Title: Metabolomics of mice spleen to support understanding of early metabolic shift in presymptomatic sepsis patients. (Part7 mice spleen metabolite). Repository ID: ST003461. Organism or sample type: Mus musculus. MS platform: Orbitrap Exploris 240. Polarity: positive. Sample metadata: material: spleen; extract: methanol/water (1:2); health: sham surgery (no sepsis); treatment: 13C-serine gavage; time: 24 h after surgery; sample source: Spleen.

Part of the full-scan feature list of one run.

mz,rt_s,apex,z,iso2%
701.280,399,3.3e5,2,-
486.291,399,3.1e5,-,-
546.898,399,3.1e5,-,-
914.019,399,3.0e5,3,-
290.150,400,2.2e6,-,-
213.160,400,1.8e6,-,-
207.057,400,9.5e5,-,-
510.328,400,9.1e5,1,-
534.311,400,7.8e5,-,-
243.134,400,5.6e5,-,-
631.594,400,5.5e5,-,-
483.646,400,5.1e5,3,-
887.673,400,4.6e5,-,-
312.132,400,4.5e5,-,-
443.249,400,4.4e5,-,-
179.062,400,3.8e5,-,-
566.276,400,3.8e5,2,-
888.007,400,3.4e5,-,-
899.348,400,2.8e5,-,-
632.346,400,2.8e5,-,-
754.438,400,2.8e5,-,-
689.357,401,2.0e6,2,-
689.107,401,1.4e6,2,-
718.114,401,1.4e6,2,-
261.144,401,1.3e6,-,-
918.473,401,1.0e6,3,-
717.864,401,1.0e6,2,-
458.308,401,7.6e5,-,-
539.323,401,3.4e5,-,-
956.815,401,3.4e5,3,-
146.117,401,2.6e6,1,-
160.075,401,2.1e6,-,-
437.218,401,1.6e6,-,-
435.259,401,1.5e6,-,-
267.133,401,1.0e6,-,-
710.905,401,7.4e5,2,-
185.128,401,5.7e5,-,-
159.091,401,3.3e5,-,-
480.250,402,1.5e6,2,-
366.202,402,5.7e5,-,-
373.186,402,4.1e5,-,-
267.180,402,3.8e5,-,-
358.243,402,3.0e5,-,-
257.149,403,2.6e6,1,-
275.160,403,2.1e6,-,-
664.105,403,1.1e6,-,-
412.209,403,8.7e5,1,-
285.121,403,6.0e5,-,-
297.142,403,5.1e5,-,-
419.208,403,5.0e5,-,-
375.202,403,4.6e5,-,-
397.184,403,4.2e5,-,-
73.065,403,4.1e5,-,-
664.606,403,3.4e5,-,-
465.268,403,2.9e5,-,-
185.117,403,2.9e5,-,-
275.113,403,7.3e5,-,-
309.181,403,6.2e5,-,-
237.123,403,4.8e5,-,-
229.154,403,4.1e5,-,-
570.324,403,3.6e5,-,-
259.105,403,3.0e5,-,-
473.311,403,3.0e5,2,-
318.181,404,1.2e6,-,-
378.202,404,1.1e6,1,-
240.180,404,7.9e5,-,-
453.282,404,7.9e5,-,-
357.214,404,7.3e5,2,-
649.380,404,6.7e5,2,-
186.149,404,5.4e5,-,-
578.338,404,4.7e5,-,-
713.422,404,4.1e5,1,-
223.154,404,4.0e5,-,-
400.184,404,3.8e5,-,-
306.191,404,3.5e5,-,-
547.267,405,1.1e6,2,-
490.246,405,6.4e5,-,-
164.074,405,5.8e5,-,-
407.265,405,5.5e5,1,-
283.126,405,5.0e5,-,-
206.154,405,4.7e5,-,-
277.121,405,4.0e5,-,-
123.117,405,3.6e5,-,-
490.290,405,1.4e6,2,-
273.121,405,9.6e5,-,-
206.085,405,7.5e5,-,-
302.149,405,6.5e5,-,-
174.058,405,5.8e5,-,-
132.102,405,5.6e5,-,-
340.259,405,5.4e5,-,-
310.150,405,3.7e5,-,-
416.230,405,3.0e5,-,-
460.276,405,2.8e5,-,-
485.308,406,1.2e6,2,-
301.152,406,6.9e5,-,-
309.145,406,6.0e5,-,-
291.134,406,5.8e5,-,-
193.143,406,5.6e5,1,-
425.276,406,5.5e5,1,-
158.081,406,5.2e5,-,-
